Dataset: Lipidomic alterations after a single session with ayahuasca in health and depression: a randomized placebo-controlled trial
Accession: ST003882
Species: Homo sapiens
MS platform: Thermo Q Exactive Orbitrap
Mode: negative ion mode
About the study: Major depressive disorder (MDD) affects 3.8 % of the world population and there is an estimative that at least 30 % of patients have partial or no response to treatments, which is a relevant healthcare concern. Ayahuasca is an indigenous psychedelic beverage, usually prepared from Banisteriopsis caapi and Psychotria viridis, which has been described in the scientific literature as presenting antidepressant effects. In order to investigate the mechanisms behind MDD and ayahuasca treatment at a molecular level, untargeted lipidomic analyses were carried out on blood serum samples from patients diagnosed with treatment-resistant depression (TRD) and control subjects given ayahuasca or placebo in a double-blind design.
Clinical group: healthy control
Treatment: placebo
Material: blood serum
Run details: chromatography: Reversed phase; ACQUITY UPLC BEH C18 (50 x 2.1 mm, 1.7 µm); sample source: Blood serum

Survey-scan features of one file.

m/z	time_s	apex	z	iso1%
447.2708	710	2.1e5	-	-
461.2395	710	4.4e5	-	-
375.2389	710	3.7e5	-	-
206.9945	710	3.4e5	-	-
253.1434	710	2.9e5	-	-
387.2389	710	2.2e5	-	-
366.9933	710	2.1e5	-	-
457.9989	710	1.9e5	-	-
520.9706	710	1.7e5	-	-
379.1975	711	4.1e5	-	-
239.1290	711	4.0e5	-	-
327.1450	711	3.7e5	-	-
503.2862	711	3.5e5	-	-
269.1395	711	3.1e5	-	-
509.3537	711	3.0e5	-	-
377.1822	711	2.2e5	-	-
724.5288	711	2.1e5	-	-
313.2020	711	2.1e5	-	-
427.2343	711	2.0e5	-	-
144.1110	711	1.9e5	-	-
389.2183	712	4.2e5	-	-
178.1237	712	4.2e5	-	-
340.2938	712	3.0e5	-	-
409.3322	712	2.5e5	-	-
469.1576	712	2.2e5	-	-
325.2008	713	3.1e5	-	-
477.2702	713	2.7e5	-	-
536.2717	713	2.6e5	-	-
229.1444	713	4.3e5	-	-
363.2027	713	4.1e5	-	-
419.2650	713	3.4e5	-	-
329.2333	713	3.3e5	-	-
214.1531	713	3.1e5	-	-
187.0612	713	2.2e5	-	-
353.2699	713	2.0e5	-	-
306.0265	713	2.0e5	-	-
383.2804	714	3.8e5	-	-
211.0976	714	2.7e5	-	-
392.1565	714	2.3e5	-	-
533.2959	714	2.3e5	-	-
257.0520	714	2.1e5	-	-
438.1981	714	2.1e5	-	-
355.2491	714	1.9e5	-	-
325.3112	715	4.7e5	-	-
228.2049	715	4.6e5	-	-
371.2075	715	4.4e5	-	-
305.1607	715	4.2e5	-	-
385.2597	715	2.9e5	-	-
495.4419	715	2.7e5	-	-
341.1371	715	2.6e5	-	-
358.9619	715	2.5e5	-	-
135.0452	715	2.4e5	-	-
245.1758	715	1.9e5	-	-
339.3267	716	4.6e5	-	-
367.3581	716	4.6e5	-	-
287.1502	716	3.7e5	-	-
670.5737	716	2.9e5	-	-
297.1346	716	2.7e5	-	-
353.3061	716	2.6e5	-	-
479.3229	716	2.4e5	-	-
353.1735	716	2.2e5	-	-
128.0354	716	1.6e5	-	-
417.3225	716	4.3e5	-	-
294.1794	716	3.6e5	-	-
531.3172	716	2.9e5	-	-
443.2286	716	2.8e5	-	-
489.1909	716	2.6e5	-	-
359.2439	716	2.6e5	-	-
517.2649	716	2.6e5	-	-
425.1952	716	2.0e5	-	-
361.2235	717	4.1e5	-	-
282.2522	717	2.9e5	-	-
283.1185	717	2.8e5	-	-
515.3225	717	2.4e5	-	-
668.6023	717	2.3e5	-	-
369.2646	717	2.3e5	-	-
141.0124	717	2.2e5	-	-
150.0019	717	1.8e5	-	-
229.0382	717	1.6e5	-	-
475.2549	718	4.8e5	-	-
155.1077	718	4.4e5	-	-
491.2489	718	2.7e5	-	-
409.4048	718	2.7e5	-	-
371.2803	718	2.5e5	-	-
413.3272	718	2.4e5	-	-
315.1811	718	4.5e5	-	-
473.2390	718	4.0e5	-	-
433.2083	718	4.0e5	-	-
459.2238	718	3.1e5	-	-
487.2546	718	2.8e5	-	-
125.0972	718	2.7e5	-	-
357.1558	718	2.7e5	-	-
341.3061	718	2.2e5	-	-
341.2065	718	2.1e5	-	-
281.1398	718	1.9e5	-	-
257.1760	719	4.0e5	-	-
287.1865	719	3.9e5	-	-
313.1295	719	3.8e5	-	-
200.1737	719	3.5e5	-	-
311.1499	719	2.6e5	-	-
101.0608	719	2.6e5	-	-
477.2338	719	2.6e5	-	-
377.9669	719	2.0e5	-	-
359.2077	720	5.0e5	-	-
343.1763	720	5.0e5	-	-
192.1394	720	4.4e5	-	-
405.2130	720	4.1e5	-	-
285.1345	720	4.0e5	-	-
311.2228	720	3.8e5	-	-
117.0558	720	2.5e5	-	-
245.1757	720	2.3e5	-	-
382.3409	720	2.3e5	-	-
381.1321	720	2.1e5	-	-
211.1340	721	4.0e5	-	-
199.1340	721	4.0e5	-	-
423.1793	721	3.5e5	-	-
399.2388	721	3.5e5	-	-
149.0607	721	2.3e5	-	-
339.1578	721	1.8e5	-	-
461.2758	721	3.3e5	-	-
643.5546	721	3.1e5	-	-
257.2396	721	2.9e5	-	-
320.1099	721	2.8e5	-	-
267.1239	721	2.7e5	-	-
182.9500	721	2.5e5	-	-
261.1707	721	2.5e5	-	-
439.3792	721	2.0e5	-	-
167.0714	721	1.7e5	-	-
345.2283	722	4.2e5	-	-
345.1919	722	3.7e5	-	-
253.1074	722	2.8e5	-	-
197.9632	722	2.8e5	-	-
283.2281	722	2.8e5	-	-
475.2910	722	2.5e5	-	-
214.1895	722	2.1e5	-	-
197.1184	722	2.0e5	-	-
343.2489	722	1.8e5	-	-
355.1527	722	1.8e5	-	-
313.2385	723	4.0e5	-	-
425.3274	723	3.0e5	-	-
141.0224	723	2.7e5	-	-
371.2439	723	2.2e5	-	-
371.1713	724	4.5e5	-	-
214.1087	724	2.9e5	-	-
423.4208	724	2.4e5	-	-
276.9587	724	2.3e5	-	-
203.0926	724	2.3e5	-	-
395.3530	724	2.0e5	-	-
325.2384	724	4.3e5	-	-
507.4780	724	3.8e5	-	-
433.2443	724	3.7e5	-	-
343.2124	724	3.1e5	-	-
145.0870	724	2.6e5	-	-
321.1111	724	2.6e5	-	-
166.0873	724	2.6e5	-	-
194.9886	724	2.4e5	-	-
369.1917	724	1.9e5	-	-
341.2333	725	4.6e5	-	-
660.5534	725	4.2e5	-	-
394.1735	725	4.1e5	-	-
377.2182	725	3.3e5	-	-
403.2700	725	3.1e5	-	-
495.2249	725	2.3e5	-	-
445.2804	725	2.1e5	-	-
452.2139	725	2.1e5	-	-
311.2955	726	5.0e5	-	-
399.2027	726	3.5e5	-	-
341.1603	726	2.9e5	-	-
287.0448	726	2.7e5	-	-
135.0452	726	2.3e5	-	-
353.3423	726	2.3e5	-	-
231.1238	726	2.1e5	-	-
329.1970	726	2.1e5	-	-
347.1713	726	4.4e5	-	-
403.2339	726	4.3e5	-	-
285.2710	726	4.3e5	-	-
257.2124	726	4.1e5	-	-
687.5719	726	3.1e5	-	-
424.3880	726	2.8e5	-	-
137.0608	726	2.6e5	-	-
523.2560	726	2.5e5	-	-
501.2706	726	2.4e5	-	-
281.1745	726	2.3e5	-	-
413.2547	726	2.2e5	-	-
443.0453	726	2.1e5	-	-
126.9050	726	2.0e5	-	-
405.2495	726	1.6e5	-	-
429.2130	727	3.9e5	-	-
299.2228	727	3.7e5	-	-
311.2592	727	3.6e5	-	-
325.1419	727	2.5e5	-	-
269.1031	727	2.5e5	-	-
394.2705	727	2.4e5	-	-
351.2520	727	2.3e5	-	-
101.0608	727	2.1e5	-	-
471.2594	727	2.0e5	-	-
451.3791	727	1.9e5	-	-
287.9943	727	1.7e5	-	-
255.1239	728	4.8e5	-	-
429.2493	728	3.8e5	-	-
213.1134	728	3.7e5	-	-
203.0298	728	2.5e5	-	-
467.2054	728	2.5e5	-	-
353.0136	728	2.4e5	-	-
141.0535	728	1.9e5	-	-
301.2021	729	3.3e5	-	-
139.0765	729	2.9e5	-	-
357.1557	729	2.8e5	-	-
531.3171	729	2.8e5	-	-
387.1661	729	2.7e5	-	-
385.2233	729	2.6e5	-	-
315.2540	729	2.6e5	-	-
216.9944	729	2.4e5	-	-
377.1819	729	2.3e5	-	-
447.2712	729	2.1e5	-	-
397.1996	729	2.1e5	-	-
464.0159	729	2.0e5	-	-
341.2229	729	2.0e5	-	-
228.0407	729	1.9e5	-	-
447.0348	729	1.8e5	-	-
303.1450	729	4.2e5	-	-
173.0819	729	3.6e5	-	-
305.1758	729	3.5e5	-	-
198.1135	729	3.2e5	-	-
277.1294	729	2.5e5	-	-
275.1138	729	1.9e5	-	-
215.1652	730	4.3e5	-	-
285.1709	730	3.5e5	-	-
391.1976	730	3.3e5	-	-
144.1111	730	2.4e5	-	-
467.3740	730	2.1e5	-	-
217.0136	731	3.3e5	-	-
159.1026	731	2.6e5	-	-
369.1684	731	2.3e5	-	-
165.0669	731	2.2e5	-	-
159.9756	731	1.8e5	-	-
327.2177	731	4.2e5	-	-
158.1267	731	3.4e5	-	-
353.2158	731	2.4e5	-	-
291.1452	731	2.3e5	-	-
475.1748	731	2.2e5	-	-
341.2063	731	2.2e5	-	-
201.1497	731	1.9e5	-	-
415.1974	732	4.8e5	-	-
401.1815	732	3.7e5	-	-
203.0925	732	2.2e5	-	-
297.1706	732	2.1e5	-	-
427.3063	732	1.9e5	-	-
451.2106	733	3.6e5	-	-
375.1789	733	2.2e5	-	-
194.9887	733	2.0e5	-	-
309.2051	734	3.9e5	-	-
313.1750	734	3.7e5	-	-
184.0979	734	3.5e5	-	-
325.1655	734	2.2e5	-	-
478.2295	734	2.1e5	-	-
381.2624	734	4.8e5	-	-
127.0765	734	3.3e5	-	-
417.2496	734	3.3e5	-	-
323.1688	734	2.9e5	-	-
112.0768	734	2.5e5	-	-
313.2749	734	2.4e5	-	-
267.2331	734	2.4e5	-	-
489.1906	734	2.0e5	-	-
477.2336	734	2.0e5	-	-
225.1135	735	5.0e5	-	-
419.2283	735	4.1e5	-	-
319.1762	735	3.4e5	-	-
151.0400	735	3.2e5	-	-
343.1399	735	3.0e5	-	-
494.2243	735	2.3e5	-	-
314.1684	735	2.3e5	-	-
353.3423	735	2.1e5	-	-
501.2708	735	1.8e5	-	-
301.1294	736	4.2e5	-	-
271.1553	736	3.0e5	-	-
125.0431	736	2.6e5	-	-
355.2126	736	2.2e5	-	-
269.1031	736	2.2e5	-	-
400.9983	736	1.6e5	-	-
467.3127	737	4.0e5	-	-
397.2240	737	2.5e5	-	-
211.0589	737	2.4e5	-	-
151.0764	737	2.2e5	-	-
351.1578	737	1.7e5	-	-
469.1579	737	2.7e5	-	-
381.1686	737	2.6e5	-	-
257.0519	737	1.7e5	-	-
373.2232	738	3.8e5	-	-
233.1030	738	2.9e5	-	-
389.2903	738	2.4e5	-	-
203.0299	738	2.1e5	-	-
165.0669	738	2.1e5	-	-
280.9788	738	2.0e5	-	-
323.1263	738	2.0e5	-	-
475.2906	738	1.8e5	-	-
279.1005	738	1.7e5	-	-
215.1289	739	4.1e5	-	-
341.2697	739	3.8e5	-	-
333.1920	739	3.4e5	-	-
353.1989	739	2.2e5	-	-
509.2520	739	2.2e5	-	-
320.1099	739	2.2e5	-	-
483.1730	739	1.9e5	-	-
337.1060	739	1.7e5	-	-
413.2904	739	1.5e5	-	-
241.0715	740	3.0e5	-	-
321.1555	740	3.0e5	-	-
509.3528	740	2.6e5	-	-
431.1918	740	2.4e5	-	-
149.0608	740	2.2e5	-	-
341.3061	740	2.1e5	-	-
353.2698	740	2.1e5	-	-
341.2226	740	1.6e5	-	-
159.9756	740	2.6e5	-	-
297.1705	740	2.1e5	-	-
261.1707	740	2.0e5	-	-
271.1916	741	3.5e5	-	-
267.1237	741	2.6e5	-	-
427.3061	741	2.4e5	-	-
229.1808	742	3.6e5	-	-
447.2235	742	3.2e5	-	-
392.1562	742	2.2e5	-	-
395.1663	742	2.1e5	-	-
515.3221	742	2.0e5	-	-
415.2703	742	1.7e5	-	-
133.9917	742	3.2e5	-	-
255.0876	742	2.9e5	-	-
216.9944	742	2.5e5	-	-
203.0925	742	2.5e5	-	-
343.1397	742	2.3e5	-	-
387.2389	742	2.2e5	-	-
295.1535	742	2.2e5	-	-
369.1683	742	2.0e5	-	-
467.3740	742	2.0e5	-	-
413.3270	742	1.8e5	-	-
399.1788	742	1.4e5	-	-
767.5422	743	3.5e5	-	-
561.3266	743	2.8e5	-	-
135.0452	743	2.5e5	-	-
381.1322	743	2.1e5	-	-
395.1836	743	2.1e5	-	-
380.1575	743	2.1e5	-	-
281.1746	743	2.0e5	-	-
465.2257	743	1.9e5	-	-
425.3637	743	1.9e5	-	-
293.0799	743	1.7e5	-	-
303.1814	744	3.6e5	-	-
187.1340	744	3.4e5	-	-
282.2521	744	2.2e5	-	-
317.0366	744	1.7e5	-	-
153.0227	744	1.7e5	-	-
391.2341	744	1.6e5	-	-
309.1737	745	3.8e5	-	-
467.2056	745	3.2e5	-	-
355.1762	745	3.1e5	-	-
369.1915	745	2.3e5	-	-
424.3875	745	2.0e5	-	-
110.9758	745	2.9e5	-	-
173.1182	746	4.5e5	-	-
357.2283	746	2.9e5	-	-
321.1112	746	2.8e5	-	-
409.4049	746	2.2e5	-	-
425.1950	746	2.0e5	-	-
141.0532	746	1.8e5	-	-
240.1604	746	1.8e5	-	-
523.0210	746	1.7e5	-	-
473.2799	747	3.6e5	-	-
411.1790	747	3.1e5	-	-
125.9948	747	3.0e5	-	-
438.1978	747	2.1e5	-	-
501.3066	747	1.9e5	-	-
439.3793	747	1.8e5	-	-
245.1757	747	1.8e5	-	-
447.0347	747	1.6e5	-	-
227.0925	747	4.4e5	-	-
208.0155	747	2.3e5	-	-
314.1684	747	2.2e5	-	-
459.2236	748	2.0e5	-	-
145.0870	748	2.0e5	-	-
256.2001	749	3.6e5	-	-
391.1977	749	3.4e5	-	-
531.3170	749	2.0e5	-	-
201.1496	749	1.9e5	-	-
489.1910	749	1.8e5	-	-
337.1062	749	1.6e5	-	-
661.5483	750	3.3e5	-	-
261.1344	750	2.9e5	-	-
135.0451	750	2.4e5	-	-
309.1532	750	2.3e5	-	-
447.2709	750	2.0e5	-	-
267.1239	750	2.0e5	-	-
358.9618	750	1.8e5	-	-
547.3108	750	1.8e5	-	-
352.2129	750	1.7e5	-	-
452.2139	750	1.6e5	-	-
302.9990	750	2.3e5	-	-
297.1347	750	2.3e5	-	-
166.0873	750	2.2e5	-	-
392.1566	750	2.0e5	-	-
